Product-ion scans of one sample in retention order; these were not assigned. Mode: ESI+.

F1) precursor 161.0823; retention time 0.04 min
161.082 100
144.055 3
136.051 5
134.071 19
121.064 25
120.056 90
119.061 20
111.055 8
108.056 6
107.060 5
105.045 5
96.044 22
95.060 17
94.053 2
94.040 3
93.045 54
92.049 9
80.050 4
79.042 2
79.029 13

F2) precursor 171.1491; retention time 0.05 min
171.149 100
89.071 80
83.086 11

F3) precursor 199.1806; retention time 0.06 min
199.180 100
100.076 78
83.086 21
81.069 5
75.100 7

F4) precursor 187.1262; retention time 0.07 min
187.126 44
181.018 4
88.022 100
83.086 15

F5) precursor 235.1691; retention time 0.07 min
235.169 100
179.107 22
93.952 3
77.887 3

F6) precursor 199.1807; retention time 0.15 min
199.181 100
100.076 96
83.086 9
75.100 6

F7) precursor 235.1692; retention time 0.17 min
235.169 100
221.097 3
179.106 30
142.938 3
106.072 3

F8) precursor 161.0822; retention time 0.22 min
161.082 100
136.051 4
134.071 17
121.064 26
120.056 86
119.061 19
111.055 10
110.060 3
108.056 6
107.061 6
105.045 4
97.048 2
96.044 23
95.061 18
94.048 5
94.040 3
93.045 59
92.049 9
81.045 2
79.029 10

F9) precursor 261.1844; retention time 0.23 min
261.185 100
254.296 2
205.122 11
187.112 2
163.112 2
149.023 2
116.053 8

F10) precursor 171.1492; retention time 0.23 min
171.149 100
89.071 76
83.086 12

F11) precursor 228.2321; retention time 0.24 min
228.232 100
116.107 2
113.002 1
108.940 1
105.091 1
85.056 1

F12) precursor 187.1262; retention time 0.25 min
187.126 49
102.118 4
89.025 4
88.022 100
83.086 20

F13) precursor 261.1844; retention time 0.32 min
261.185 100
219.176 2
205.123 14
116.053 2
77.949 2

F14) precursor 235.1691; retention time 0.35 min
235.169 100
225.867 3
221.096 4
207.852 3
180.110 3
179.107 21
156.867 2
149.038 3
129.949 3
92.884 2

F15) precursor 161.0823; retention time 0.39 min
161.082 94
146.072 4
144.056 2
136.051 4
134.071 18
133.101 4
121.064 25
120.056 100
119.060 19
111.055 9
108.056 3
107.060 4
105.070 2
96.045 22
95.060 21
94.053 4
94.048 4
93.045 55
92.050 5
79.029 11

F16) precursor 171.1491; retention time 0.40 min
171.149 100
90.074 2
89.071 85
83.086 13

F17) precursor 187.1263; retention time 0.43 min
187.126 57
123.044 5
88.022 100
83.086 22

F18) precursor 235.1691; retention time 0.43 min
235.169 100
179.107 22
162.851 3
142.830 3

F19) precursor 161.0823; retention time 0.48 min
161.082 100
146.073 3
134.071 13
133.101 3
121.064 24
120.056 87
119.060 20
111.055 12
107.060 4
105.070 3
105.044 5
105.034 3
103.980 3
96.044 22
95.060 22
94.048 5
93.045 56
92.050 7
79.029 4

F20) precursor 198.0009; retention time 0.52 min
198.001 33
179.990 4
176.013 12
175.984 7
174.985 100
158.003 18
156.975 7
125.003 36
106.992 18
97.008 5

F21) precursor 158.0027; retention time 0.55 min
158.003 2
128.950 3
125.002 100
117.959 3
112.967 6
111.968 3
106.992 65
97.008 41
78.997 17

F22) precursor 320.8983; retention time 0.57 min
320.898 100
310.915 12
302.887 8
301.928 9
300.928 28
298.974 12
298.870 31
297.870 7
295.919 8
294.917 36
293.912 18
292.912 49
283.919 20
282.917 82
280.860 8
277.908 12
276.907 43
275.903 8
274.903 35
265.919 8
264.917 21
256.894 13
254.922 9
254.882 18
212.905 16
174.871 8
162.994 8
84.960 31

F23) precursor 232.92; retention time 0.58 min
232.923 47
228.961 38
226.966 4
223.940 6
222.939 21
215.994 4
213.960 2
212.922 3
210.988 8
210.951 100
209.958 8
208.955 15
205.929 6
204.929 24
195.944 12
194.944 58
194.911 3
192.977 55
192.940 9
177.934 9
176.933 44
158.928 5
120.981 2
102.970 8
84.960 64
83.930 3

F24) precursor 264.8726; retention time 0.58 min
264.872 4
260.925 17
259.929 3
254.889 3
243.000 3
242.914 10
242.000 7
237.907 2
236.878 2
232.930 6
226.894 10
219.985 37
218.984 100
216.935 14
215.940 3
214.918 3
208.883 6
201.974 4
200.973 11
198.924 8
196.961 4
191.989 3
190.989 9
151.009 2
132.998 3
105.003 3
84.960 4

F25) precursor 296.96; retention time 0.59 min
292.876 12
274.906 9
274.864 11
273.950 4
256.895 6
255.939 4
251.935 21
250.934 64
248.885 12
233.924 26
232.923 100
230.915 4
230.875 5
223.940 5
222.939 16
212.905 6
205.929 4
204.928 18
202.880 4
195.944 6
194.944 25
177.934 4
176.933 18
164.948 6
136.953 4
118.943 5
90.948 4
84.960 12

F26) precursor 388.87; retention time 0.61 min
366.898 2
275.892 10
262.894 4
253.910 4
225.915 5
217.990 4
204.957 7
194.946 17
158.964 2
106.951 8
96.922 4
90.977 64
82.945 11
80.948 100

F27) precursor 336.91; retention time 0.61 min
332.911 2
310.067 2
286.902 2
278.892 6
268.864 3
243.900 3
222.940 3
164.030 2
150.014 4
134.019 4
96.922 5
90.977 17
82.945 38
80.948 100

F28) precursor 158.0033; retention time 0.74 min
148.018 2
146.961 3
136.035 2
128.951 4
125.002 100
113.964 3
106.992 47
97.008 41
84.960 4
78.997 10

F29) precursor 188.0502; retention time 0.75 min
175.017 5
174.985 32
170.990 14
166.038 6
165.034 100
164.997 2
164.961 3
158.990 8
148.018 33
147.023 44
146.961 2
146.081 3
146.060 3
144.966 5
137.039 10
133.008 3
130.008 22
128.951 4
128.070 8
126.955 7
125.002 15
121.973 3
120.024 12
111.044 4
106.992 7
97.008 74
84.045 4
78.997 14

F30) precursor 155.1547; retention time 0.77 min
155.154 100
141.025 1
141.014 4
138.055 1
137.039 1
133.008 1
132.958 1
131.974 9
123.003 1
122.019 1
114.966 1
114.055 1
113.964 19
113.019 10
111.023 1
110.071 1
108.958 1
99.003 2
97.008 2
96.044 1
90.948 5
86.096 1
84.081 1
83.086 3

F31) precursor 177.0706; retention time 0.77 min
160.055 3
155.030 3
155.005 15
153.937 10
149.024 3
149.012 2
146.961 30
138.043 3
138.034 6
137.990 16
137.039 100
136.851 6
135.927 3
131.974 15
128.951 43
125.003 6
120.024 8
119.028 10
118.880 5
114.972 3
113.964 30
108.958 4
106.992 3
102.948 3
97.008 29
90.948 15
88.969 7
78.997 7

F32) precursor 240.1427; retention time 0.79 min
230.943 21
226.922 7
224.938 7
223.109 2
222.961 48
219.934 2
217.955 8
216.937 2
212.932 100
208.982 5
208.957 10
202.948 2
201.923 8
200.994 6
200.966 2
198.985 6
195.123 2
194.966 19
184.970 8
184.937 6
183.912 12
178.971 8
169.933 6
169.008 2
146.961 9
128.951 12
102.128 5
89.060 2

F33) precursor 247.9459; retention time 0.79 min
234.952 44
231.114 7
225.929 5
224.927 100
218.957 2
217.012 5
208.956 8
206.917 4
196.933 4
193.890 5
166.956 9
162.992 2
162.034 6
146.962 19
145.990 6
128.951 27
127.980 6
113.964 4
84.960 4

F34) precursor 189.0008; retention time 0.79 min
189.001 100
176.013 18
174.985 29
170.990 13
167.030 2
167.013 5
166.943 5
158.990 6
158.003 29
156.973 2
150.014 3
149.003 6
148.017 3
144.982 2
144.966 5
139.018 20
128.951 2
126.955 8
125.003 68
121.966 17
121.008 10
111.023 13
107.906 2
106.992 34
97.008 14
90.948 2
84.960 2
78.997 4

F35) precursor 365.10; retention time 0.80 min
365.104 100
348.112 4
347.123 10
321.146 5
321.106 4
301.113 4
285.049 5
204.057 3
203.052 23
185.042 12
136.162 3
109.064 3
85.029 3
84.960 4
81.060 2

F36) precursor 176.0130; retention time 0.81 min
176.013 15
158.003 26
153.937 4
151.006 3
149.023 3
149.012 2
148.990 6
148.018 4
146.961 19
137.039 44
135.945 3
134.853 3
132.995 5
131.974 6
130.979 5
128.951 25
125.961 3
125.003 100
119.028 4
114.972 2
113.964 13
108.958 3
106.992 43
97.008 33
90.948 11
88.969 4
84.960 3
78.997 8

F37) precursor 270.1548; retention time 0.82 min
253.118 3
252.956 3
241.885 16
230.985 14
230.955 14
230.938 5
229.119 3
225.124 10
212.930 71
194.966 5
178.913 3
151.028 13
148.990 5
133.018 16
129.055 17
128.950 4
127.039 16
126.091 11
125.043 5
124.039 100
115.039 4
113.964 3
109.064 3
97.028 16
87.044 3
85.028 4
84.960 10
83.049 3

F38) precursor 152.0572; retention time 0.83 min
152.057 100
139.035 31
139.018 14
138.034 7
137.990 7
137.039 1
135.031 2
134.039 2
133.927 4
128.989 5
128.045 4
125.039 22
125.003 10
121.008 8
120.024 6
113.019 27
111.044 2
111.023 65
110.035 4
107.049 1
106.992 3
99.003 21
97.008 29
93.013 6
92.900 7
84.960 2
80.993 2
78.997 6

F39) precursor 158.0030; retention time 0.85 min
148.018 2
146.961 4
128.951 6
125.003 100
113.964 3
111.968 3
106.992 46
97.008 41
84.960 4
78.997 10

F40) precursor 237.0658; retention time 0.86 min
224.928 6
223.965 5
222.961 87
213.922 18
211.918 7
203.938 5
191.049 9
185.940 6
183.926 11
183.912 6
180.027 6
179.023 100
178.971 34
174.984 9
165.034 10
163.977 5
163.055 7
162.016 6
161.998 14
161.012 93
151.977 5
151.028 14
151.018 14
137.039 24
133.017 26
133.007 10
102.970 12
84.960 74

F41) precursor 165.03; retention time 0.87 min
165.034 100
151.018 4
148.028 2
147.023 44
137.039 10
135.023 7
133.008 5
125.003 19
120.081 4
120.023 2
111.023 3
106.992 9
97.008 86
88.953 2
78.997 14

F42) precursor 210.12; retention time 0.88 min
193.107 16
192.105 100
165.051 7
165.034 6
148.019 2
146.063 2
139.034 15
97.028 2
96.995 15
86.097 19

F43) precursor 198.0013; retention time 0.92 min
198.001 34
184.969 10
179.990 4
176.013 22
175.985 6
174.985 100
168.974 5
158.003 36
156.974 8
125.003 66
106.992 33
100.076 3
97.008 10
78.997 3

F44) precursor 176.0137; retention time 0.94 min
176.013 15
158.003 26
153.956 4
148.019 4
146.961 9
135.945 5
130.008 2
128.951 13
125.961 2
125.003 100
106.992 45
97.008 23
88.968 2
78.997 6

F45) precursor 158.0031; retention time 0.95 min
158.003 2
153.956 3
148.018 2
146.961 5
135.945 4
128.951 7
125.002 100
106.992 47
97.008 41
78.997 11

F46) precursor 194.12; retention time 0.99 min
194.118 100
184.982 5
176.108 2
176.032 2
173.006 5
172.027 2
171.027 26
170.973 2
166.971 15
163.086 2
156.987 3
153.016 10
150.977 8
150.092 2
149.060 2
142.979 2
141.971 2
136.076 2
136.048 6
135.044 50
133.086 8
109.959 2
107.070 1
107.049 5
96.995 2
89.060 29
85.029 2

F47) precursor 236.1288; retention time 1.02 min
236.128 100
231.934 11
219.933 4
219.113 10
219.077 5
218.117 8
218.081 1
213.966 3
213.923 60
212.965 19
212.947 2
203.939 10
201.923 15
194.967 10
192.101 4
191.082 3
190.953 2
185.928 2
184.969 4
183.912 17
178.086 2
172.943 4
169.933 7
168.974 3
165.102 4
146.060 55
99.044 2
84.960 3

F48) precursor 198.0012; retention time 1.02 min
198.001 32
179.990 5
176.013 25
175.985 6
174.985 100
158.003 43
156.975 7
125.003 84
106.992 41
100.076 3
97.008 13
78.997 4

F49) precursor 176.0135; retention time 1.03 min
176.013 14
173.006 2
171.026 9
158.961 3
158.003 24
153.956 8
153.016 3
148.018 4
146.961 17
135.945 11
130.008 2
128.951 24
125.961 4
125.003 100
114.971 2
107.950 3
106.992 45
97.008 24
90.948 2
88.968 4
78.997 5

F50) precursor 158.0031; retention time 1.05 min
153.956 5
148.018 2
146.961 10
135.945 7
128.951 15
125.961 3
125.003 100
107.950 3
106.992 47
97.008 39
90.948 3
88.968 3
78.997 10

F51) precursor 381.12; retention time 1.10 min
381.124 100
365.134 15
365.094 14
364.150 32
364.108 85
363.116 78
363.074 11
346.096 32
345.105 29
337.141 36
337.103 13
336.113 33
335.123 13
319.128 26
319.089 11
318.098 28
300.086 15
290.103 11
276.087 12
229.086 11
204.087 14
186.077 11
176.093 12
168.065 24
138.055 34
126.055 25
124.076 13
110.060 24

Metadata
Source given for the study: environmental samples
Acquired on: Q Exactive
Preparation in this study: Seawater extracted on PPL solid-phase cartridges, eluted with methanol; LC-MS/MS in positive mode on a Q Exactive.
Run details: extract: PPL solid-phase extraction; method: positive mode; material: seawater dissolved organic matter
Project: Marine DOM Hawaii K-Bay Survey
Accession: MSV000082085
